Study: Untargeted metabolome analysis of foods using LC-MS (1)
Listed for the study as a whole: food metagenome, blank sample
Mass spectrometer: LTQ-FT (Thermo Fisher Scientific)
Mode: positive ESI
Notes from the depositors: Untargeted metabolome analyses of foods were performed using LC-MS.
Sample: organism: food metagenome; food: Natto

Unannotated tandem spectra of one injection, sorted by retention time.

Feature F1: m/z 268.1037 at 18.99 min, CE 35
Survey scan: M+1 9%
# top [> 50 %]
135.952

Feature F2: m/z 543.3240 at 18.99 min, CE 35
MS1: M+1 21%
# top [> 50 %]
341.244
# high [15–50 %]
525.371
# mid [4–15 %]
203.089	313.377	323.282	324.214	342.283	438.352	456.443	481.417	526.443

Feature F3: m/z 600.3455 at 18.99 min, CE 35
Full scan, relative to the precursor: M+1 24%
# top [> 50 %]
538.462	582.443	583.398
# high [15–50 %]
481.358	499.368	556.464
# mid [4–15 %]
211.184	228.238	239.086	256.242	345.316	424.348	444.390	457.328	482.423	521.399	565.454	581.423

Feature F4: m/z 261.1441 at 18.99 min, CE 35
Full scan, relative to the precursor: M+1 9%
# top [> 50 %]
147.954
# high [15–50 %]
85.937	243.028
# mid [4–15 %]
130.018	244.128

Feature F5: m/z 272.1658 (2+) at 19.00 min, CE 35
# top [> 50 %]
359.277	430.342
# high [15–50 %]
184.994
# mid [4–15 %]
86.008	156.991

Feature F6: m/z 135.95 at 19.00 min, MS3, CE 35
# top [> 50 %]
118.986

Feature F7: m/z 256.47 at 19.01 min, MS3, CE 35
# top [> 50 %]
241.140
# high [15–50 %]
250.698
# mid [4–15 %]
174.978	213.270	215.002	223.961

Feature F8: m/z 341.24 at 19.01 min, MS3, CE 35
# top [> 50 %]
313.301	323.304
# high [15–50 %]
111.984	114.869	157.017	280.293	297.318	299.261
# mid [4–15 %]
150.129	173.116	185.062	211.076	228.059	255.138	256.116	306.154	324.125

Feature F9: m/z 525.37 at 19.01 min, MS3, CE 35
# top [> 50 %]
341.390	481.399
# high [15–50 %]
324.168	438.378
# mid [4–15 %]
209.305	254.289	299.341	323.230	342.574	421.352	482.486	508.302

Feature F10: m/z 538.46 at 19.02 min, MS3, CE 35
# top [> 50 %]
481.362	521.546
# high [15–50 %]
211.142	228.080	239.125	520.899
# mid [4–15 %]
251.225	256.217	279.072	283.193	342.181	382.330	396.579	447.257	453.448	464.321	510.474	522.684

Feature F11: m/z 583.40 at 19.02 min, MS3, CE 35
# top [> 50 %]
211.174	239.155	521.424	565.397
# high [15–50 %]
481.526	482.440	538.494	539.414
# mid [4–15 %]
193.107	228.155	322.159	336.988	345.289	407.218	436.257	454.012	464.263	566.493

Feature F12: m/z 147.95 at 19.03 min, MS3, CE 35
# top [> 50 %]
129.937
# mid [4–15 %]
101.992

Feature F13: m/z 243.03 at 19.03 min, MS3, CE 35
# top [> 50 %]
215.161
# high [15–50 %]
85.933	226.146
# mid [4–15 %]
97.202	197.176	225.107

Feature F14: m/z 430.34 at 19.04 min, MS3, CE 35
# top [> 50 %]
211.127	228.189	412.284
# high [15–50 %]
203.012
# mid [4–15 %]
169.083	325.290	343.250	368.275

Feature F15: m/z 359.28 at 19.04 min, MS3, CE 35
# top [> 50 %]
254.227
# high [15–50 %]
341.289
# mid [4–15 %]
323.248	342.343

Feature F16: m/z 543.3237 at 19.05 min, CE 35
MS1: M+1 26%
# top [> 50 %]
341.265
# high [15–50 %]
525.361
# mid [4–15 %]
185.090	313.254	323.295	324.243	342.295	359.336	438.336	456.359	481.424	526.424

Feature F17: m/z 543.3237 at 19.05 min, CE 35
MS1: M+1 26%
# top [> 50 %]
341.273
# high [15–50 %]
342.278	525.442	526.381
# mid [4–15 %]
313.327	324.235	438.351	456.322	481.389

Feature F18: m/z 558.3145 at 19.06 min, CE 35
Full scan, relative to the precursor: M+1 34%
# top [> 50 %]
393.323	411.309	541.362
# high [15–50 %]
237.138	322.317	523.338
# mid [4–15 %]
305.298	351.281	358.288	375.310	376.258	425.399	442.340	459.393	506.450	524.365	539.452	540.549

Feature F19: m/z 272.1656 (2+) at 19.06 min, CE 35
# top [> 50 %]
359.300	430.313
# high [15–50 %]
185.080
# mid [4–15 %]
157.097	431.360

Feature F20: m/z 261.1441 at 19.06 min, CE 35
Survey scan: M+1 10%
# top [> 50 %]
147.944
# high [15–50 %]
85.934	243.072
# mid [4–15 %]
186.068	244.136

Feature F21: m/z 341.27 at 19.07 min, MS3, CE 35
# top [> 50 %]
313.341	323.278
# high [15–50 %]
111.921	157.180	211.166	299.180
# mid [4–15 %]
115.066	149.946	156.514	173.044	185.052	186.049	228.291	237.221	255.240	280.329	297.213	324.319

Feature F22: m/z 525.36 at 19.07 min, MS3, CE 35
# top [> 50 %]
341.236	438.383	481.349
# mid [4–15 %]
211.116	255.426	282.118	284.256	323.401	324.132	325.389	350.164	352.835	367.396	393.258	396.472	421.438	465.261	507.462

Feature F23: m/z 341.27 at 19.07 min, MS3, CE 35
# top [> 50 %]
313.280	323.235
# high [15–50 %]
157.000	211.188
# mid [4–15 %]
111.954	114.934	150.113	184.932	228.073	237.123	255.305	280.314	297.319	299.237	306.128	324.234

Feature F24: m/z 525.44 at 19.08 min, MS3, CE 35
# top [> 50 %]
341.321	438.403	481.438
# high [15–50 %]
324.291	439.331	482.402
# mid [4–15 %]
202.036	254.217	296.100	299.254	323.371	342.423	367.428	403.370	428.261	467.390	490.380	507.578

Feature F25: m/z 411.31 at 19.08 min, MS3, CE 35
# top [> 50 %]
175.070	376.421	394.239
# high [15–50 %]
237.189	375.601	393.339
# mid [4–15 %]
156.995	158.168	220.016	252.296	295.328	332.362	351.361	358.304	359.508	377.351

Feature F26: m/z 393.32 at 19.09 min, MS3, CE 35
# top [> 50 %]
237.113	294.227	358.262	375.206
# high [15–50 %]
157.098	220.493	307.399	322.285	351.365	359.929
# mid [4–15 %]
128.811	193.058	277.040	304.317	347.212	359.166	365.336	377.353

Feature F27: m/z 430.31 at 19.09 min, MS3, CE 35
# top [> 50 %]
211.161	228.188	412.332
# high [15–50 %]
203.073
# mid [4–15 %]
194.104	325.235	343.385

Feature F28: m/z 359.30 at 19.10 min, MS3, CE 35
# top [> 50 %]
254.251
# high [15–50 %]
341.365
# mid [4–15 %]
323.227	342.235

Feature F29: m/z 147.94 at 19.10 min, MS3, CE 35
# top [> 50 %]
130.021
# mid [4–15 %]
102.015

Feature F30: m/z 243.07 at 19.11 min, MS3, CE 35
# top [> 50 %]
197.052	215.051
# high [15–50 %]
83.891	86.063	226.028
# mid [4–15 %]
195.982

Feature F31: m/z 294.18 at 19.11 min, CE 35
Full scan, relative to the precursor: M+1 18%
# top [> 50 %]
129.015	276.121	277.205
# mid [4–15 %]
231.172

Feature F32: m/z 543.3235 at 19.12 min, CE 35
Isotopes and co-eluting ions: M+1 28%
# top [> 50 %]
341.247
# high [15–50 %]
525.396
# mid [4–15 %]
313.289	323.369	324.256	342.304	438.265	456.374	481.448	526.365

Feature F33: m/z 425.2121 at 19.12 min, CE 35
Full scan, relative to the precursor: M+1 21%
# top [> 50 %]
380.279
# high [15–50 %]
175.019	186.947	194.971	235.230	277.091	278.115	310.208	324.124	345.368	389.206	406.320	407.468	408.290
# mid [4–15 %]
222.201	279.147	362.138	378.986

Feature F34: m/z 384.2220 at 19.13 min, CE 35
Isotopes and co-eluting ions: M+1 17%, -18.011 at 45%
# top [> 50 %]
132.012	252.947
# high [15–50 %]
162.904	366.154
# mid [4–15 %]
348.289

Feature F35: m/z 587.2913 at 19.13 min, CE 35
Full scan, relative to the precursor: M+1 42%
# top [> 50 %]
294.203	568.427	569.336
# high [15–50 %]
472.434	551.290	570.356	577.752
# mid [4–15 %]
343.339	345.310	373.222	400.234	415.298	440.314	454.279	455.556	458.481	473.489	552.395

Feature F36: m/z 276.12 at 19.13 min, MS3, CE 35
# top [> 50 %]
167.956	185.975	259.196
# high [15–50 %]
138.045	258.103
# mid [4–15 %]
126.045	128.994	230.201	231.157

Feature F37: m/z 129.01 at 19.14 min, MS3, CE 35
# top [> 50 %]
83.999
# mid [4–15 %]
100.934

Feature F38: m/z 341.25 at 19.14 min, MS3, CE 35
# top [> 50 %]
313.375	323.264
# high [15–50 %]
111.914	115.023	157.148	228.149	280.083	299.238
# mid [4–15 %]
140.105	150.068	184.971	209.199	211.103	237.138	255.171	256.291	297.082	324.157

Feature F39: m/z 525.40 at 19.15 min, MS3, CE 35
# top [> 50 %]
481.397
# high [15–50 %]
324.240	341.327	438.340
# mid [4–15 %]
254.184	367.261	507.327

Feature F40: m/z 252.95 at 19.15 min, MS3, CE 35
# top [> 50 %]
225.145	235.092
# high [15–50 %]
180.081	208.041	236.128
# mid [4–15 %]
137.772	157.125	162.982	166.013	181.185	207.112	216.986	218.044

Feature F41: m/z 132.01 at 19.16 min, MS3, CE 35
# top [> 50 %]
85.959

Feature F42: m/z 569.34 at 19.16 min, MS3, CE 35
# top [> 50 %]
480.401	497.483	550.261	551.406	552.314
# high [15–50 %]
272.162	324.918	351.209	419.161	423.507	437.396	440.648	482.458	524.327	525.423	535.266	537.553
# mid [4–15 %]
308.559

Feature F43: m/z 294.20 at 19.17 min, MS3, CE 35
# top [> 50 %]
276.093	277.234
# high [15–50 %]
129.123
# mid [4–15 %]
165.869	266.225

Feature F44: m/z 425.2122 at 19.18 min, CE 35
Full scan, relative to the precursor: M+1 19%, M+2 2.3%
# top [> 50 %]
407.319
# high [15–50 %]
207.087	213.148	244.119	277.151	294.120	296.139	308.125	309.002	312.050	317.953	381.260	390.231	408.393
# mid [4–15 %]
310.191	345.176	359.762	368.894

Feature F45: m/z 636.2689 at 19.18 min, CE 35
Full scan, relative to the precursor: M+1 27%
# top [> 50 %]
324.877	486.963
# mid [4–15 %]
270.972	306.874	342.850	486.252	504.915	617.377	618.325	619.406

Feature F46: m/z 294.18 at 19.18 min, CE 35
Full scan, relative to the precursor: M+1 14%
# top [> 50 %]
276.047
# high [15–50 %]
128.965	277.238

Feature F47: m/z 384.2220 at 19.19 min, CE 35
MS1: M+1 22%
# top [> 50 %]
132.012	252.993
# high [15–50 %]
162.963	366.263
# mid [4–15 %]
243.016	348.203

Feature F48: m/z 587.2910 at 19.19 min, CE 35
# top [> 50 %]
294.194	569.404
# high [15–50 %]
415.386	440.401	454.308	472.441	498.180	568.439	570.407
# mid [4–15 %]
359.203	367.186	402.256	414.751	438.365	484.341	551.350	552.521	577.971

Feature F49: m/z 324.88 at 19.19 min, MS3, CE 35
# top [> 50 %]
162.830
# high [15–50 %]
144.942	306.215	307.218
# mid [4–15 %]
289.040

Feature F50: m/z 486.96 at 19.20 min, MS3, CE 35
# top [> 50 %]
325.038
# high [15–50 %]
313.259	324.432	468.440
# mid [4–15 %]
144.915	163.150	270.603	358.214

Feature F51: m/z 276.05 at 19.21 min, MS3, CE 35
# top [> 50 %]
167.960	186.037
# high [15–50 %]
258.250	259.169
# mid [4–15 %]
126.006	129.069	137.998	231.195	248.045

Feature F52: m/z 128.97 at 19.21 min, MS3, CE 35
# top [> 50 %]
83.957
# mid [4–15 %]
101.004

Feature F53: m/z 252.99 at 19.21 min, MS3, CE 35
# top [> 50 %]
225.151	235.058
# high [15–50 %]
181.071	208.074	235.988
# mid [4–15 %]
109.981	162.956	165.969	179.972	207.200

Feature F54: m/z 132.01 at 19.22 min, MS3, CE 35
# top [> 50 %]
85.902

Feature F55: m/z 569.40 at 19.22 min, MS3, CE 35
# top [> 50 %]
551.440
# high [15–50 %]
307.247	454.439	464.268	479.544	497.396	498.441	552.474	560.590
# mid [4–15 %]
265.045	280.049	309.319	351.792	383.477	403.792	480.375	525.334	533.193

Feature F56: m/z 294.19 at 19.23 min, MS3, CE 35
# top [> 50 %]
106.137

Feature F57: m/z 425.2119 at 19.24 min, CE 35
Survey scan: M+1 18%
# top [> 50 %]
407.282
# high [15–50 %]
129.080	129.943	146.980	249.210	277.161	278.202	312.202	327.324	380.273	389.264	390.210	402.711	406.337	408.166	418.906
# mid [4–15 %]
220.814	338.141

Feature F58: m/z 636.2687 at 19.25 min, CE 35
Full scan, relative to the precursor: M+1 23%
# top [> 50 %]
325.025	486.948
# mid [4–15 %]
270.874	288.774	306.753	324.351	342.821	486.112	504.757	617.419	618.414

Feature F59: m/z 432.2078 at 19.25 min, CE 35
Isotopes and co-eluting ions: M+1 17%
# top [> 50 %]
300.149	414.340	415.316
# high [15–50 %]
171.101	244.065	262.133	319.146
# mid [4–15 %]
219.107	220.164	226.018	227.017	272.061	301.294	397.301	413.259

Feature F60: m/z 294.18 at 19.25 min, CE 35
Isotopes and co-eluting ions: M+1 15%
# top [> 50 %]
276.081
# high [15–50 %]
129.019	277.170

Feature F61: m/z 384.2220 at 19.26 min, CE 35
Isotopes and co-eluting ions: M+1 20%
# top [> 50 %]
131.904	252.939
# high [15–50 %]
348.206	366.192
# mid [4–15 %]
162.946	271.142	349.213

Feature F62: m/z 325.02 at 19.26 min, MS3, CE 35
# top [> 50 %]
162.922
# high [15–50 %]
144.979	270.970	288.598	306.683
# mid [4–15 %]
289.227	308.178

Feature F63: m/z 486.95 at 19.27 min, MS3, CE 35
# top [> 50 %]
324.905
# high [15–50 %]
145.092	162.725	342.969	468.126	468.873
# mid [4–15 %]
270.875	289.229	380.220

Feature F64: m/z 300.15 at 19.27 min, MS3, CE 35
# top [> 50 %]
171.051
# high [15–50 %]
187.039	272.116
# mid [4–15 %]
130.022	142.890	282.201

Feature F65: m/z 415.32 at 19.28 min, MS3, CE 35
# top [> 50 %]
302.158
# high [15–50 %]
245.134	387.254
# mid [4–15 %]
170.938	226.985	229.026	300.133	340.125	370.252	397.235

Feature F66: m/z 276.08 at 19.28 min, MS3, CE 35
# top [> 50 %]
186.042
# high [15–50 %]
138.001	167.943	248.098	258.089	259.200
# mid [4–15 %]
126.003	129.032	230.085	231.101

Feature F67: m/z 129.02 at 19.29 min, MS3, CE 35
# top [> 50 %]
83.987
# mid [4–15 %]
101.001

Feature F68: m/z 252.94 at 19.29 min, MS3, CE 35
# top [> 50 %]
225.097	235.089	236.085
# high [15–50 %]
181.119	207.152	208.013
# mid [4–15 %]
109.945	163.976	179.855

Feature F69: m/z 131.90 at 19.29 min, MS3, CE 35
# top [> 50 %]
86.016

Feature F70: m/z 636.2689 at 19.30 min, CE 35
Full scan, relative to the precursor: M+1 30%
# top [> 50 %]
324.912	486.895
# mid [4–15 %]
271.075	288.758	323.909	342.669	486.270	504.995	617.451	618.323

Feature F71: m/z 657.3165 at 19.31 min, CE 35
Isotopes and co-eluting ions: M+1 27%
# top [> 50 %]
414.272
# high [15–50 %]
244.174	315.164	369.261	386.232	396.198	397.224	640.305
# mid [4–15 %]
228.196	351.093	354.297	372.300	379.086	443.298	511.404	558.292	638.646	639.410

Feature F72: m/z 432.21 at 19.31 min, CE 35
# top [> 50 %]
300.084	414.112	415.231
# high [15–50 %]
244.129	262.185	319.196
# mid [4–15 %]
171.042	219.127	226.092	227.101	272.048	284.074	301.171	396.449

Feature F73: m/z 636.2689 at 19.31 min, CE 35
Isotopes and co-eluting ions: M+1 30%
# top [> 50 %]
324.843	326.021	437.326	488.102	619.373
# high [15–50 %]
343.893	486.885	618.314	620.356
# mid [4–15 %]
342.750	490.404	491.326	505.081	522.322	573.590	602.372	603.341	628.423

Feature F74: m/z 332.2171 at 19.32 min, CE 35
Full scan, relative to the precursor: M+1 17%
# top [> 50 %]
213.090	314.261
# mid [4–15 %]
185.073	198.942	243.040
